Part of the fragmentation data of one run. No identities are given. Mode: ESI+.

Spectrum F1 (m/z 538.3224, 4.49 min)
204.0603:31 259.1176:30 286.8496:35 313.1178:32 315.0013:33 328.0338:31 339.1168:31 340.2173:31 362.1154:41 362.7065:30 368.9915:30 379.1228:33 419.9709:33 422.7204:34 424.9740:32 428.8601:40 451.4809:90 462.9170:36 478.8401:35 480.4961:37 498.4909:100 498.9926:36 503.4150:31 507.5025:31 507.6931:56 526.3102:32 535.7720:31 536.3010:39

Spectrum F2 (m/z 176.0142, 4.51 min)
107.0052:55 113.9663:40 115.9080:26 115.9637:40 116.1481:36 120.9302:38 120.9565:46 134.9408:36 138.9570:100 139.1462:9 140.9598:29 156.9651:38 157.9610:41

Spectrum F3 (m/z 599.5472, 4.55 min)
125.0954:9 140.1527:11 164.9173:12 175.1282:12 177.1086:12 229.1653:15 270.9430:12 298.1433:10 319.0377:10 331.2137:14 333.9978:16 378.0695:9 399.9641:13 437.2556:12 449.3069:10 449.4124:14 450.1764:12 479.7814:17 482.1384:13 487.4496:11 488.4037:10 495.1743:10 499.4263:13 504.2618:20 505.2598:12 513.0168:11 594.1047:10 599.5505:100

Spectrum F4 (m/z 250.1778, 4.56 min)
100.9936:38 108.0512:25 118.9315:35 122.0973:32 123.0095:27 125.0287:31 135.0586:47 152.9509:42 158.0960:35 173.1374:36 181.1179:26 194.9637:36 198.9279:100 202.9474:52 211.1375:38 212.9460:32 216.9582:38 222.9948:26 230.9283:25 234.9540:53 235.1026:34 237.1303:25

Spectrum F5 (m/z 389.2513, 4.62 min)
121.0263:9 126.0565:8 149.0226:23 150.0258:7 176.1461:14 207.0277:9 211.0216:7 218.1998:10 225.1485:8 231.9362:9 245.0690:12 267.1301:11 283.2069:8 285.8288:8 286.9235:10 287.9661:9 301.8971:8 302.8870:9 328.8956:8 330.8729:9 346.8977:8 353.9355:13 359.8688:10 364.9193:8 371.9677:8 384.9342:9 387.2335:8 389.2503:100

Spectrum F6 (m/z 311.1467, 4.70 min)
102.9914:35 120.8841:35 122.0611:43 136.0874:33 142.0012:33 198.0661:43 207.9280:34 217.1281:32 223.1194:43 230.9281:43 235.1299:34 241.0354:35 245.0597:43 245.1345:31 245.8923:46 252.9425:37 258.8947:32 276.9163:38 278.1753:38 286.1588:40 294.9214:100 295.2906:39 299.8983:49 301.1473:38 306.9429:35 309.1420:59 309.1669:34 311.1485:36

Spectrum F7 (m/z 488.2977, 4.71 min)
127.1451:9 195.1389:11 231.0977:10 235.0935:12 243.8774:14 254.2009:9 258.9671:10 262.1347:11 263.1172:12 282.8824:14 287.1261:9 293.1265:9 340.1145:9 344.0164:14 350.8983:10 362.2859:11 376.8244:12 386.8974:11 407.8359:12 413.2680:11 417.8730:10 428.8438:9 454.2777:10 466.8479:12 470.2946:18 472.2518:10 486.3386:11 488.3006:100

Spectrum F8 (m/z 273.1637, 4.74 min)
136.9293:78 148.9844:81 149.0840:93 150.0893:87 154.0901:74 154.9263:78 168.0270:70 176.1436:83 186.1233:80 193.0951:80 195.0137:93 198.9347:85 201.0493:76 205.0139:81 216.0971:89 217.0637:74 219.1097:80 223.1555:87 232.1093:100 232.9287:83 242.0872:78 244.1363:91 246.7202:91 253.1231:93 264.9975:93 273.1601:74

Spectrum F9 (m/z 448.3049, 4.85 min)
107.0892:68 150.0966:71 191.1420:71 227.1759:77 247.1740:79 247.9973:58 248.0694:58 263.0667:63 290.8987:61 295.2497:97 319.2402:55 330.1748:69 337.2501:76 344.9878:65 346.8498:76 356.0432:60 363.9545:100 368.8882:65 370.1623:85 371.0512:76 373.4166:100 381.2027:56 385.8722:90 386.8659:61 406.9318:58 410.8558:60 413.2867:76 425.1544:73

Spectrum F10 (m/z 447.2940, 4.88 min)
133.0997:7 135.0031:7 150.0918:6 157.1139:7 159.0759:6 164.9197:6 203.1004:6 209.1322:7 211.1403:6 213.1579:6 226.8211:8 235.1361:6 241.0849:6 253.9152:10 255.0296:6 270.8352:6 281.1943:6 284.0551:6 292.8572:6 295.8416:6 353.8683:6 384.9071:6 385.8918:6 398.3693:7 400.7046:6 415.2527:7 428.8847:6 447.2946:100

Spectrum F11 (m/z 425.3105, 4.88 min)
117.0915:41 155.0700:51 174.0079:44 209.0430:44 214.1587:41 219.1241:36 237.1087:35 264.1330:61 266.9286:38 285.9300:57 290.1218:38 295.1949:49 296.9175:38 300.1949:40 306.0927:49 309.1738:36 311.0643:46 325.9103:49 341.2384:45 350.8384:44 351.9204:60 352.9142:56 353.9214:47 369.1902:46 370.8480:35 377.8603:46 406.9853:41 408.9783:100

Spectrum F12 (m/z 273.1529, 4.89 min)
89.9920:65 107.0872:57 138.9207:53 151.0956:57 162.0797:53 190.0785:66 196.1075:69 197.1177:65 200.1084:53 204.1257:49 205.1335:51 209.0862:51 210.0947:50 210.8945:69 211.9508:49 213.1289:50 214.1063:49 222.1395:57 225.1606:48 226.9329:61 229.0405:62 231.1460:58 234.1757:48 244.1274:100 246.1296:61 246.1702:61 252.9609:55 253.1387:61

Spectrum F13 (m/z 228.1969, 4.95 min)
86.1095:49 100.9355:30 104.9579:42 106.0741:42 108.0594:35 109.0236:41 116.9300:47 117.9588:51 120.9563:45 122.9763:37 123.0182:50 126.0253:42 133.0675:53 138.9607:51 148.9503:35 153.9517:35 156.9368:53 156.9792:45 157.0665:47 174.9892:100 176.9792:20 184.9743:49 185.9290:42 208.9221:10 212.9225:39

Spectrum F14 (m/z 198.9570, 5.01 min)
82.0961:28 96.9936:31 105.0700:32 105.9491:22 106.9926:28 113.9406:24 116.9321:17 118.0820:26 120.9563:28 120.9738:29 121.9499:8 122.9463:21 134.9382:18 137.9745:24 138.9629:55 139.9524:30 140.9595:56 141.0304:7 142.0415:8 156.9637:66 157.9782:32 158.9698:93 168.9672:19 172.9748:27 174.9798:100 175.0015:24 183.0298:19 193.9255:21

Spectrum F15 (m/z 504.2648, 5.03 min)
167.1071:24 177.1116:16 202.1088:16 215.9302:14 224.0121:15 242.2078:15 277.0941:15 295.1606:18 306.9184:14 316.2032:17 318.9129:17 323.2102:18 338.9882:14 346.8310:14 362.1567:14 366.9066:17 367.6810:16 374.9370:21 380.7906:16 382.9959:14 392.0069:23 426.1026:14 464.8112:17 468.0909:14 478.3258:17 484.7811:14 487.2821:17 504.2693:100

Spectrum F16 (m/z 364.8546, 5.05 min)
123.0778:41 129.0664:29 140.1426:100 163.0794:60 167.1096:39 200.8515:29 200.9418:38 204.0573:34 226.1769:33 229.0686:44 251.1204:34 260.0055:35 262.0280:38 281.1807:34 291.0953:34 296.1016:32 301.8763:32 307.1659:42 309.2904:29 311.8755:37 318.8808:36 319.1510:33 322.0090:38 326.7910:37 338.3691:47 338.9055:34 358.8953:45 363.2331:32

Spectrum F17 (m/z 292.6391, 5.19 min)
107.0891:86 137.1341:70 140.1007:89 159.0933:92 160.1308:63 161.1389:67 174.0891:56 175.1490:57 186.0878:76 190.8914:59 193.0866:57 198.1164:86 202.0974:79 206.1379:62 213.1374:84 214.1527:79 223.1519:65 224.1014:87 225.1514:100 231.1124:60 244.1352:87 247.0826:59 247.8999:63 248.1976:68 251.0907:62 253.1354:79 255.1299:89 291.0918:95

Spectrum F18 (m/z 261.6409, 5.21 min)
105.0686:100 107.0871:59 134.0657:58 137.9768:48 146.9651:49 181.0989:48 182.9813:51 187.1073:49 191.9599:50 195.8927:61 195.9875:47 196.1658:61 198.9156:44 205.1362:48 207.1250:50 213.9547:47 214.9632:45 217.1544:44 222.1405:74 231.9392:69 236.9522:45 244.1316:48 244.9354:67 253.1386:53

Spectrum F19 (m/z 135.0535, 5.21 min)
105.0721:44 120.0670:40 121.0880:100

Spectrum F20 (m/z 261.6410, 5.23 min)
133.1019:47 134.9451:41 147.1220:50 157.1005:80 159.0557:48 168.0913:46 175.0832:43 178.0824:55 183.1106:42 184.0842:45 196.1408:61 200.9193:59 213.1299:100 216.1525:44 222.1322:78 224.1223:43 226.1171:43 244.1288:50 255.2202:41 258.1091:44 259.1525:43

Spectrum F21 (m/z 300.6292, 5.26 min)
109.1026:46 135.0510:35 146.1050:40 183.0918:33 188.0915:48 194.0864:35 204.1057:36 212.1160:54 213.0852:33 217.1071:36 228.0186:33 228.0878:40 231.1428:40 235.1390:36 244.1272:71 253.1393:100 262.1441:32 264.1361:36 273.0965:34

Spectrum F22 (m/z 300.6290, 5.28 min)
104.0484:80 135.0515:75 141.0895:63 144.0935:72 153.0269:62 177.0957:87 179.1064:62 180.0639:75 188.1229:65 197.1315:65 202.0307:85 215.0099:72 218.0499:77 223.8661:95 228.0275:73 230.9794:88 235.9484:68 241.0806:100 244.1320:65 245.0845:90 248.9163:70 253.1481:100 255.2552:60 257.9780:73 258.9123:75 262.1343:67 269.9284:65 285.1663:65

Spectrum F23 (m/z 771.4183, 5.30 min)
93.9175:36 159.0934:31 172.0861:36 200.1189:31 211.0911:38 233.1230:30 251.1035:36 261.1171:34 262.1377:39 278.1507:100 324.1682:47 351.2000:33 361.0706:34 381.2047:55 433.2197:32 435.2390:33 466.2800:31 494.2922:66 496.2817:28 516.0321:50 582.2974:33 597.7530:34 614.4959:34 616.7379:28 690.7301:43 754.3793:34 755.3787:30 771.4197:56

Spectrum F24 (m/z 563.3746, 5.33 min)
109.0652:31 165.0731:21 221.1232:21 250.1804:17 273.1032:16 278.1455:19 282.0360:16 319.2188:18 343.0608:17 357.0842:21 361.1804:25 364.8283:27 390.2556:16 397.2022:22 406.8796:21 407.1085:21 429.4785:29 436.8309:17 437.1804:21 446.8573:21 453.1921:17 456.7241:18 460.3083:36 476.8734:19 478.0389:18 498.2125:20 513.8012:20 563.3776:100

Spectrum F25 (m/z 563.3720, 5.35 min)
104.1093:15 151.0808:22 164.1538:14 166.0898:16 250.1740:16 253.1038:17 254.8801:14 263.1278:16 287.1123:16 289.2341:14 290.8679:22 291.1089:15 293.1091:14 294.1732:16 350.8792:14 387.1554:16 399.8840:15 403.7539:14 437.1968:14 472.9738:16 483.3754:18 483.9532:16 497.9856:15 505.3723:14 523.0546:16 525.3603:17 555.2341:15 563.3804:100

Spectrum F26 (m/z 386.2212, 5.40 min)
119.0899:51 130.1654:45 173.0194:51 181.1231:47 183.0703:46 184.1139:41 190.1169:43 201.0762:49 211.1055:57 219.0920:100 220.1003:38 222.9173:37 237.1012:83 246.9702:57 248.8473:36 252.8380:44 254.2134:50 260.1083:42 263.0892:47 273.1097:40 273.1360:39 273.9195:40 300.9297:39 301.8384:41 307.2289:36 328.1995:41 335.1479:45 355.0036:46

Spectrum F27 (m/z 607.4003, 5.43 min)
184.0708:26 219.1034:27 226.0604:34 227.9736:28 295.1607:23 305.0907:25 379.1691:34 382.2720:34 387.7824:29 388.4019:23 392.3145:28 402.8708:23 407.1004:26 429.1361:22 446.0135:30 467.8630:32 470.8123:23 474.2994:28 495.0588:22 545.3039:22 547.1692:24 560.9329:26 567.2008:23 573.8754:22 576.3048:39 592.3204:25 605.3829:23 607.4064:100

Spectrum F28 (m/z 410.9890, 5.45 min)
123.0425:16 130.9796:14 139.0732:13 149.0620:16 155.1269:12 173.0823:15 201.0745:12 210.1898:13 223.0867:14 225.9167:16 266.1454:14 280.9540:19 292.8979:27 294.9145:18 295.2051:19 318.2060:16 318.9449:14 346.0531:15 351.1888:14 351.9193:12 353.9169:16 355.9182:33 363.1991:12 367.1699:15 373.0127:13 402.2717:13 408.9919:30 410.9886:100

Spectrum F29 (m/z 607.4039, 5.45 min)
109.0610:26 141.1392:29 144.0769:22 147.1051:27 187.1020:22 256.0986:32 294.9213:23 320.9671:30 323.1530:26 366.2323:24 383.1362:22 404.8786:29 406.9879:31 413.2595:23 414.1744:27 414.3850:23 418.0435:34 442.0711:32 451.9005:23 453.0563:30 509.2950:23 513.7514:25 523.3915:35 523.9700:22 539.2878:21 591.1050:21 604.3891:22 607.4042:100

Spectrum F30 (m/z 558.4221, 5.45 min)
201.0999:61 259.0853:66 267.1205:100 277.1737:66 285.1160:65 308.9021:73 319.2436:58 331.1953:53 333.2813:61 334.1721:53 335.2208:55 375.2147:65 388.8491:74 391.9322:55 396.4012:58 396.7500:61 398.8182:58 399.0249:82 414.1420:82 427.8835:82 431.4315:58 435.9909:79 438.8423:71 439.7683:73 459.2369:56 461.4404:69 512.8000:74 556.3556:56

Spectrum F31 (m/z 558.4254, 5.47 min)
117.0895:82 151.0733:78 184.1002:73 185.1712:80 195.0662:80 214.0506:76 236.1684:91 249.1297:76 250.1758:100 251.1348:87 281.0704:64 293.1702:78 315.2304:64 322.0659:60 326.1075:73 374.8635:76 389.2609:65 393.2134:67 398.8495:84 411.4847:71 439.9265:71 440.9833:62 455.2487:60 479.5363:80 493.8456:69 504.9782:67 530.1012:62 538.3586:73

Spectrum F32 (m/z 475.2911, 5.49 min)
111.9332:28 185.0817:33 194.9104:25 224.9123:28 225.1064:30 247.0949:32 249.1767:24 250.1737:100 251.1284:27 252.1829:27 253.1985:26 283.1228:23 284.1585:23 303.0043:23 342.0729:26 364.2955:26 368.1501:28 370.1194:25 372.2475:24 378.0376:25 392.8936:37 416.0472:26 417.3026:25 430.0305:24 430.2740:25 431.3440:34 436.1980:25 475.2850:72

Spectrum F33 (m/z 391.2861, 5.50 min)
105.0679:32 138.1193:41 149.0247:100 157.0014:50 164.9245:37 165.0882:33 180.1117:36 184.0893:41 185.0898:47 209.1059:39 213.1604:28 233.0163:40 238.1299:28 252.1292:35 261.0267:29 273.8992:46 279.1284:31 279.9602:30 281.0770:30 292.9656:50 297.9604:29 313.1664:35 322.9378:27 331.2020:41 332.8994:30 353.0070:40 353.2165:38 389.2466:68

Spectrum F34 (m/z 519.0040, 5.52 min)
185.1116:40 223.1608:38 226.9407:48 250.1786:100 280.1202:40 293.1776:42 295.1159:42 295.1579:48 305.1667:43 336.8987:50 349.1809:44 376.6807:48 391.8884:58 395.4860:40 403.1659:47 417.2336:39 424.9650:49 442.4635:48 448.9854:41 451.4982:47 458.8143:39 461.8932:41 484.8946:38 490.0315:43 497.9702:46 498.5139:50 499.0072:41 516.5244:49

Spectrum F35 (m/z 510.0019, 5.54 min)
207.1337:50 240.1153:50 245.1033:54 251.1350:62 264.1135:50 279.1586:60 280.9406:56 291.1926:56 331.9998:50 338.2301:77 338.8013:51 361.2293:56 366.1712:55 376.8896:49 381.1324:53 419.0777:51 429.9650:54 432.0682:51 439.4803:71 463.2805:53 477.2469:65 492.3345:100 493.3463:51 494.3370:62 507.2771:78 508.2576:72 508.2649:68 508.3219:56

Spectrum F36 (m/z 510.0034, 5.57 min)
123.0491:49 133.0927:51 151.0980:60 154.0480:47 177.1064:63 188.0997:62 236.2024:48 247.1329:56 250.1808:40 253.1356:44 308.1890:41 319.1689:40 358.9106:57 371.1201:58 385.4305:47 431.3984:43 434.8281:56 438.3088:46 439.8268:59 444.1115:53 447.2291:43 454.7865:47 464.9744:60 494.3533:43 502.8388:53 507.2672:100 507.3476:53 508.2646:63

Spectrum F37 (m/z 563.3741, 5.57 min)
104.1073:23 107.9684:24 124.9996:25 153.0911:23 223.0302:18 236.1565:19 240.0907:20 249.1457:22 335.1880:16 336.1835:22 345.2096:19 372.2520:23 403.2343:22 416.9943:17 429.0660:18 447.2333:17 448.8342:19 453.3615:23 454.6889:25 492.3126:20 498.2168:25 502.3212:21 505.2607:22 508.2491:24 513.4763:25 561.3662:100 561.5599:22 563.3810:55

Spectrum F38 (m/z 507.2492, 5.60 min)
123.0888:92 149.0984:54 213.0938:77 225.1126:59 225.1454:67 235.0962:59 237.1453:85 245.0471:80 252.9328:54 279.8806:64 289.1020:52 299.1162:49 320.2043:71 325.1559:67 332.2137:67 349.9663:95 353.1870:75 353.8493:57 378.8622:72 412.1353:56 412.9316:52 445.0176:64 456.8386:100 472.2511:69 487.2425:51 488.2314:56 505.3297:56 507.2535:97

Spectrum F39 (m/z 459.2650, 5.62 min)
97.0661:27 129.0686:26 133.0628:24 135.0792:23 157.1013:29 170.9703:22 175.1016:22 177.0718:34 193.0506:24 208.0110:28 211.0591:29 218.0998:23 235.1297:26 240.0135:25 245.0720:31 259.2261:24 271.1265:23 293.0514:27 332.0822:23 343.2374:27 346.7901:22 347.1200:24 354.1675:23 361.1119:24 379.0990:22 413.1989:27 444.2915:27 456.9795:100

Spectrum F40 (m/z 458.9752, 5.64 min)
114.0383:27 133.1041:25 178.9998:26 187.1427:27 208.9104:32 211.1111:25 235.1393:32 237.1023:28 243.1347:31 261.1202:25 266.1777:23 270.1638:27 271.0969:23 272.1400:23 283.8468:25 327.1543:25 340.0809:24 356.7003:38 363.2481:24 374.1588:23 380.6700:37 391.4237:24 396.6625:25 399.2154:36 400.1903:26 429.1975:27 456.9805:100 458.9745:59

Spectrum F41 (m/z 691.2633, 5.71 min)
163.0539:40 220.9365:37 246.1324:38 275.1657:40 319.1473:35 333.2374:39 343.1710:45 372.2094:36 381.1206:38 431.0880:40 437.2052:52 452.5181:37 464.8967:60 467.2255:34 501.1794:35 506.7869:34 514.5723:35 523.3000:35 529.7440:57 546.8242:56 552.9943:42 553.3219:41 573.2265:45 629.0363:38 635.0657:38 688.4090:39 689.4433:35 691.2566:100

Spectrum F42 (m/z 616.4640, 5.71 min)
113.0606:83 117.0906:62 137.0572:62 161.0852:55 175.1314:100 211.0967:73 262.1439:64 265.0586:58 293.2112:70 296.2899:59 300.2083:67 301.1332:62 341.2711:56 351.1028:73 352.1291:70 387.8682:56 421.2600:73 427.2206:56 432.8336:66 462.4924:61 506.3344:80 508.6210:62 517.9821:67 520.8489:70 556.7824:80 575.2249:56 580.2623:81 585.2303:73

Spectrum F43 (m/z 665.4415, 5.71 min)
159.1962:18 168.1046:18 222.1540:14 235.0961:18 247.1796:18 265.2109:15 286.3235:26 294.9894:14 301.1746:16 301.2403:19 335.1440:14 372.1825:19 376.4182:18 413.2591:16 428.8594:18 437.1929:24 438.1917:18 447.9529:17 453.1675:16 469.2066:16 473.8742:16 478.8437:16 497.4924:16 522.7311:14 544.8800:19 548.8086:14 594.8073:18 665.4462:100

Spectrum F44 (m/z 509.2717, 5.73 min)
113.0585:34 140.1479:24 151.0735:25 205.0935:25 223.0956:24 236.1625:20 239.1141:19 277.1438:20 303.0845:20 307.2427:31 331.8802:22 347.1610:22 347.1870:22 348.1333:20 351.9053:23 363.2180:20 369.1862:20 404.8224:27 428.8556:23 434.7947:20 445.7906:28 463.3020:21 476.0129:19 476.3517:20 494.3371:20 505.3231:19 507.2541:31 509.2715:100

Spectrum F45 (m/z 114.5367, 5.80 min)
114.0920:100 114.3637:12

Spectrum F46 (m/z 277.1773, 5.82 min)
85.0728:40 112.0828:38 116.9320:38 118.9443:45 119.0854:41 120.9978:44 121.0985:45 128.9691:37 133.1018:44 134.9384:56 143.0846:31 154.9434:30 163.1174:37 176.8917:39 184.9302:39 188.9768:22 198.9258:40 216.9344:21 219.0560:48 220.1178:30 223.0894:38 230.9278:29 231.0912:42 234.9130:46 234.9506:100 245.0501:28 251.1285:44 252.9612:43

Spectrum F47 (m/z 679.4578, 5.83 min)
140.1478:29 149.1275:28 179.1063:30 208.0799:36 221.1584:30 233.1744:35 243.2309:27 303.1328:31 317.1309:27 353.2541:35 363.8211:30 365.2081:33 382.0458:31 415.1954:30 428.1343:36 437.1914:100 442.1753:36 453.1901:30 493.9606:27 496.9288:32 517.1671:37 525.8254:29 550.7919:29 562.4275:28 565.4051:30 583.1857:30 649.2327:31 679.4589:82

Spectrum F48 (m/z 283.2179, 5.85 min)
105.0698:83 107.0850:93 128.1387:81 132.8998:72 133.0642:78 144.0815:81 152.0583:72 153.9491:57 157.0164:80 157.0638:78 168.0267:83 170.0840:78 170.9572:83 183.0869:81 192.1749:83 196.9778:70 198.1164:76 199.1283:91 212.1433:67 215.0156:76 219.0501:74 221.9049:72 225.0468:100 225.1517:78 232.9769:78 240.1799:65 240.9486:85 242.9330:63

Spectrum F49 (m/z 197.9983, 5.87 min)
94.0351:43 115.0522:37 120.9529:88 121.0350:36 122.9490:30 128.9646:35 130.0540:46 134.9451:41 135.9411:35 138.9649:32 139.9476:34 140.0135:39 140.9571:49 156.9652:47 157.0688:36 157.9756:26 158.9703:87 159.9605:37 167.0889:34 174.9785:100 175.0278:40 176.9632:46 178.9358:40 183.0701:37 192.9759:32 194.9995:33 195.9094:21 195.9595:44

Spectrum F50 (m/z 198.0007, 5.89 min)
96.9427:46 105.0721:35 105.9512:41 106.9965:41 111.0109:36 116.9278:40 116.9536:36 120.9606:27 134.9405:31 138.9621:67 140.9075:32 140.9335:26 140.9619:12 142.0178:38 156.9615:100 157.9607:27 158.9701:44 160.1117:14 161.0954:27 167.0839:21 174.9767:63 176.9818:40 179.0877:36 192.9815:25

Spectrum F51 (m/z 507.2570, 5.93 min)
114.0530:10 123.0401:10 137.0990:11 144.1053:8 181.0853:11 191.1745:9 205.0276:8 222.1419:10 231.0516:8 242.0556:10 252.8850:9 272.1562:8 306.9666:8 307.1689:8 316.1920:9 324.1442:9 345.2001:11 347.2086:10 382.1972:10 392.2033:10 424.8621:8 448.8375:9 459.8718:8 460.0041:9 480.1855:9 497.3099:8 505.3237:24 507.2548:100

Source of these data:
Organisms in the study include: Acropora, Porites
Mass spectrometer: maXis
This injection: method: maXis qTOF positive mode; setting: Malden island; extract: 70% methanol; material: coral or algae tissue disc; transect sample: E
Data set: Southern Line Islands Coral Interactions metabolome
